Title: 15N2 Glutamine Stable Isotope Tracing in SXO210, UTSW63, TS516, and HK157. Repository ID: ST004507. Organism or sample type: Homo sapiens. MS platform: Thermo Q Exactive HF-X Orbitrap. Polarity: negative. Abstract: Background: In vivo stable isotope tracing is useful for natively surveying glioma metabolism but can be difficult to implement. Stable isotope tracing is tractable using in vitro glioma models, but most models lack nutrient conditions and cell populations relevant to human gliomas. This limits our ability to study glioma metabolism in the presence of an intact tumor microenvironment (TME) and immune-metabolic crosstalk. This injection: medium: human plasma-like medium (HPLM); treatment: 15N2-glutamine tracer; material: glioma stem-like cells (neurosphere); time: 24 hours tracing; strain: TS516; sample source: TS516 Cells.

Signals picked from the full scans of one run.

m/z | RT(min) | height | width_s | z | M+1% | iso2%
199.170 | 1.22 | 1.7e6 | 5 | 1 | 14 | -
211.056 | 1.22 | 7.8e5 | 8 | - | - | -
212.021 | 1.26 | 1.1e7 | 5 | - | - | -
73.029 | 1.26 | 2.9e6 | 7 | - | - | -
124.999 | 1.28 | 1.3e7 | 13 | - | - | -
136.015 | 1.28 | 4.4e6 | 17 | - | - | -
141.017 | 1.28 | 1.3e6 | 15 | - | - | -
94.980 | 1.30 | 5.9e6 | 16 | - | - | -
155.002 | 1.30 | 1.8e6 | 6 | - | - | -
185.994 | 1.33 | 2.3e6 | 19 | - | - | -
136.999 | 1.33 | 2.3e6 | 10 | - | - | -
124.999 | 1.35 | 1.5e7 | 8 | - | - | -
212.021 | 1.35 | 1.2e7 | 6 | - | - | -
185.010 | 1.35 | 4.3e6 | 10 | - | - | -
135.945 | 1.35 | 2.6e6 | 13 | - | - | -
73.029 | 1.37 | 3.0e6 | 9 | - | - | -
157.123 | 1.37 | 1.7e6 | 13 | 1 | 8 | -
141.017 | 1.37 | 1.5e6 | 6 | - | - | -
73.029 | 1.41 | 3.1e6 | 7 | - | - | -
223.037 | 1.45 | 4.0e6 | 6 | - | - | -
94.981 | 1.47 | 7.7e6 | 3 | - | - | -
94.981 | 1.53 | 8.7e6 | 5 | - | - | -
73.029 | 1.53 | 2.8e6 | 8 | - | - | -
168.989 | 1.56 | 7.6e6 | 13 | - | - | -
172.958 | 1.56 | 1.2e6 | 12 | - | - | -
212.021 | 1.58 | 1.3e7 | 9 | - | - | -
143.108 | 1.58 | 8.8e6 | 7 | 1 | 7 | -
185.010 | 1.58 | 4.8e6 | 14 | - | - | -
164.010 | 1.58 | 4.0e6 | 31 | - | - | -
73.029 | 1.58 | 2.9e6 | 18 | - | - | -
181.015 | 1.58 | 8.6e5 | 61 | - | - | -
179.021 | 1.58 | 8.4e5 | 156 | - | - | -
124.999 | 1.60 | 1.7e7 | 29 | - | - | -
223.037 | 1.60 | 4.4e6 | 26 | - | - | -
109.004 | 1.60 | 4.0e6 | 9 | - | - | -
135.945 | 1.60 | 3.7e6 | 25 | - | - | -
101.061 | 1.60 | 2.8e6 | 22 | - | - | -
136.999 | 1.60 | 2.7e6 | 17 | - | - | -
185.994 | 1.60 | 2.6e6 | 37 | - | - | -
208.026 | 1.60 | 1.7e6 | 76 | - | - | -
260.032 | 1.60 | 1.4e6 | 191 | - | - | -
180.031 | 1.60 | 1.2e6 | 89 | - | - | -
208.000 | 1.60 | 9.5e5 | 163 | - | - | -
164.010 | 1.64 | 3.7e6 | 11 | 1 | 6 | -
192.049 | 1.66 | 2.8e6 | 6 | - | - | -
136.015 | 1.68 | 4.6e6 | 14 | - | - | -
98.949 | 1.70 | 9.5e6 | 3 | - | - | -
165.979 | 1.70 | 1.2e6 | 3 | - | - | -
192.049 | 1.72 | 3.5e6 | 7 | 1 | 10 | 4
333.091 | 1.72 | 1.5e6 | 10 | 1 | 18 | 5
98.949 | 1.74 | 6.2e7 | 3 | - | - | -
94.980 | 1.76 | 1.1e7 | 17 | - | - | -
98.949 | 1.78 | 1.3e8 | 5 | 1 | 0 | 35
165.979 | 1.78 | 5.5e6 | 8 | 1 | 5 | 9
194.010 | 1.78 | 8.6e5 | 177 | - | - | -
98.949 | 1.80 | 1.3e8 | 7 | 1 | 0 | 34
98.949 | 1.81 | 1.1e8 | 5 | 1 | 0 | 43
100.965 | 1.81 | 7.9e5 | 8 | - | - | -
73.029 | 1.85 | 2.7e6 | 7 | - | - | -
172.958 | 1.85 | 1.7e6 | 17 | - | - | -
168.989 | 1.87 | 7.5e6 | 5 | - | - | -
185.027 | 1.87 | 1.0e6 | 8 | 1 | 8 | -
94.981 | 1.89 | 1.1e7 | 9 | - | - | -
242.176 | 1.89 | 4.1e6 | 5 | 1 | 12 | -
164.010 | 1.89 | 3.9e6 | 7 | - | - | -
155.002 | 1.89 | 3.3e6 | 10 | - | - | -
207.012 | 1.89 | 2.3e6 | 5 | 1 | 11 | 5
213.024 | 1.89 | 1.1e6 | 186 | - | - | -
124.999 | 1.91 | 1.8e7 | 8 | - | - | -
109.004 | 1.91 | 3.8e6 | 8 | - | - | -
73.029 | 1.93 | 2.9e6 | 12 | - | - | -
76.970 | 1.93 | 1.6e6 | 50 | - | - | -
137.940 | 1.95 | 1.3e6 | 42 | - | - | -
248.080 | 1.95 | 1.0e6 | 21 | - | - | -
136.015 | 1.97 | 4.6e6 | 14 | - | - | -
124.999 | 1.99 | 3.9e7 | 8 | 1 | 0 | 1
129.056 | 1.99 | 4.7e6 | 9 | 1 | 7 | -
115.076 | 1.99 | 4.1e6 | 3 | 1 | 8 | -
126.002 | 1.99 | 1.3e6 | 8 | 1 | 15 | 9
94.980 | 2.03 | 1.0e7 | 14 | - | - | -
135.945 | 2.03 | 3.4e6 | 12 | - | - | -
136.015 | 2.05 | 5.1e6 | 20 | - | - | -
185.010 | 2.05 | 4.5e6 | 30 | - | - | -
223.037 | 2.05 | 4.1e6 | 9 | - | - | -
164.010 | 2.05 | 4.0e6 | 66 | - | - | -
185.994 | 2.05 | 2.6e6 | 111 | - | - | -
172.958 | 2.05 | 2.3e6 | 14 | - | - | -
87.045 | 2.06 | 8.0e5 | 5 | - | - | -
185.010 | 2.12 | 3.4e6 | 5 | - | - | -
168.989 | 2.16 | 8.0e6 | 17 | - | - | -
73.029 | 2.16 | 3.2e6 | 10 | 1 | 2 | -
119.035 | 2.16 | 1.1e6 | 64 | - | - | -
136.999 | 2.20 | 2.4e6 | 16 | - | - | -
94.981 | 2.26 | 6.6e6 | 7 | - | - | -
135.945 | 2.26 | 1.4e6 | 5 | - | - | -
124.999 | 2.28 | 9.4e6 | 7 | - | - | -
73.029 | 2.30 | 2.9e6 | 5 | - | - | -
181.015 | 2.36 | 8.6e5 | 96 | - | - | -
223.037 | 2.37 | 3.5e6 | 26 | - | - | -
229.048 | 2.37 | 1.5e6 | 45 | - | - | -
109.004 | 2.39 | 3.0e6 | 7 | - | - | -
124.999 | 2.41 | 1.2e7 | 12 | - | - | -
94.980 | 2.43 | 8.2e6 | 13 | - | - | -
73.029 | 2.43 | 2.9e6 | 5 | - | - | -
135.945 | 2.47 | 2.0e6 | 21 | - | - | -
172.958 | 2.47 | 1.6e6 | 17 | - | - | -
124.999 | 2.51 | 1.1e7 | 6 | - | - | -
124.999 | 2.57 | 1.0e7 | 5 | - | - | -
223.037 | 2.57 | 3.5e6 | 6 | - | - | -
76.970 | 2.59 | 1.3e6 | 5 | - | - | -
73.029 | 2.61 | 3.0e6 | 22 | - | - | -
94.980 | 2.63 | 9.3e6 | 13 | 1 | 0 | -
136.015 | 2.65 | 4.3e6 | 28 | - | - | -
109.004 | 2.65 | 3.6e6 | 18 | - | - | -
168.989 | 2.67 | 7.5e6 | 15 | - | - | -
223.037 | 2.67 | 3.8e6 | 9 | - | - | -
208.026 | 2.67 | 1.5e6 | 61 | - | - | -
109.004 | 2.69 | 3.0e6 | 5 | - | - | -
172.958 | 2.73 | 2.1e6 | 7 | 1 | 5 | -
229.048 | 2.78 | 1.7e6 | 12 | - | - | -
141.017 | 2.84 | 2.6e6 | 93 | - | - | -
172.958 | 2.84 | 1.9e6 | 7 | - | - | -
212.021 | 2.86 | 1.1e7 | 50 | - | - | -
94.980 | 2.86 | 9.3e6 | 14 | - | - | -
168.989 | 2.86 | 7.2e6 | 8 | - | - | -
180.031 | 2.88 | 1.2e6 | 67 | - | - | -
101.061 | 2.90 | 3.2e6 | 12 | - | - | -
223.037 | 2.96 | 3.9e6 | 16 | - | - | -
172.958 | 2.96 | 2.0e6 | 9 | - | - | -
94.980 | 2.98 | 9.6e6 | 11 | - | - | -
353.049 | 2.98 | 9.9e5 | 30 | 1 | 21 | 5
115.040 | 2.98 | 8.1e5 | 11 | 1 | 7 | -
168.989 | 3.00 | 7.5e6 | 5 | - | - | -
156.991 | 3.06 | 9.0e5 | 109 | - | - | -
119.035 | 3.10 | 1.1e6 | 23 | - | - | -
136.015 | 3.12 | 4.4e6 | 20 | - | - | -
73.029 | 3.12 | 2.9e6 | 19 | - | - | -
229.048 | 3.17 | 2.0e6 | 12 | - | - | -
156.991 | 3.17 | 9.8e5 | 14 | - | - | -
212.021 | 3.19 | 1.1e7 | 18 | - | - | -
223.037 | 3.19 | 4.0e6 | 18 | - | - | -
135.945 | 3.19 | 2.6e6 | 39 | - | - | -
136.999 | 3.19 | 2.4e6 | 55 | - | - | -
172.958 | 3.19 | 2.3e6 | 15 | - | - | -
94.980 | 3.21 | 9.9e6 | 14 | - | - | -
185.010 | 3.21 | 4.3e6 | 19 | - | - | -
229.048 | 3.29 | 1.9e6 | 6 | - | - | -
73.029 | 3.33 | 2.9e6 | 14 | - | - | -
366.049 | 3.33 | 9.4e5 | 193 | - | - | -
124.999 | 3.35 | 1.5e7 | 50 | - | - | -
212.021 | 3.35 | 1.1e7 | 9 | - | - | -
94.980 | 3.35 | 1.0e7 | 7 | - | - | -
136.015 | 3.35 | 4.8e6 | 22 | - | - | -
223.037 | 3.35 | 4.1e6 | 13 | - | - | -
155.002 | 3.35 | 3.3e6 | 21 | 1 | 3 | -
141.017 | 3.35 | 2.8e6 | 52 | - | - | -
135.945 | 3.35 | 2.6e6 | 22 | - | - | -
166.054 | 3.35 | 8.6e5 | 57 | 1 | 7 | -
156.991 | 3.41 | 9.2e5 | 25 | - | - | -
119.035 | 3.43 | 1.0e6 | 15 | - | - | -
168.989 | 3.47 | 7.8e6 | 28 | - | - | -
94.980 | 3.49 | 9.5e6 | 6 | - | - | -
109.004 | 3.49 | 3.5e6 | 11 | - | - | -
136.999 | 3.49 | 2.2e6 | 33 | - | - | -
73.029 | 3.51 | 2.8e6 | 6 | - | - | -
185.010 | 3.53 | 4.1e6 | 49 | - | - | -
94.980 | 3.54 | 8.8e6 | 5 | - | - | -
223.037 | 3.56 | 3.8e6 | 7 | - | - | -
155.001 | 3.56 | 2.4e6 | 11 | - | - | -
94.981 | 3.58 | 6.2e6 | 5 | - | - | -
138.940 | 3.66 | 1.0e6 | 9 | 1 | 2 | 8
223.037 | 3.68 | 3.6e6 | 46 | - | - | -
109.004 | 3.70 | 2.8e6 | 6 | - | - | -
73.029 | 3.72 | 2.6e6 | 16 | - | - | -
146.966 | 3.72 | 1.0e6 | 94 | - | - | -
208.026 | 3.74 | 1.3e6 | 48 | - | - | -
135.945 | 3.78 | 1.1e6 | 26 | - | - | -
172.958 | 3.82 | 1.1e6 | 16 | - | - | -
73.029 | 3.84 | 2.8e6 | 12 | - | - | -
156.991 | 3.84 | 9.6e5 | 4 | - | - | -
124.999 | 3.86 | 1.1e7 | 21 | - | - | -
212.021 | 3.88 | 8.5e6 | 19 | - | - | -
94.981 | 3.88 | 5.9e6 | 18 | - | - | -
229.048 | 3.88 | 2.0e6 | 14 | - | - | -
168.989 | 3.90 | 8.5e6 | 19 | - | - | -
73.029 | 3.94 | 2.8e6 | 6 | - | - | -
121.029 | 3.96 | 3.5e6 | 5 | - | - | -
87.045 | 3.96 | 1.5e6 | 7 | - | - | -
124.999 | 3.98 | 1.1e7 | 9 | - | - | -
121.029 | 4.02 | 4.2e6 | 8 | 1 | 6 | -
172.958 | 4.03 | 1.2e6 | 15 | - | - | -
124.999 | 4.05 | 9.3e6 | 19 | - | - | -
73.029 | 4.05 | 3.1e6 | 14 | - | - | -
124.999 | 4.09 | 9.0e6 | 4 | - | - | -
94.981 | 4.11 | 4.9e6 | 7 | - | - | -
87.045 | 4.11 | 1.3e6 | 9 | - | - | -
119.035 | 4.15 | 1.2e6 | 13 | - | - | -
121.031 | 4.15 | 8.9e5 | 14 | - | - | -
87.045 | 4.17 | 1.2e6 | 16 | - | - | -
212.021 | 4.19 | 6.4e6 | 15 | - | - | -
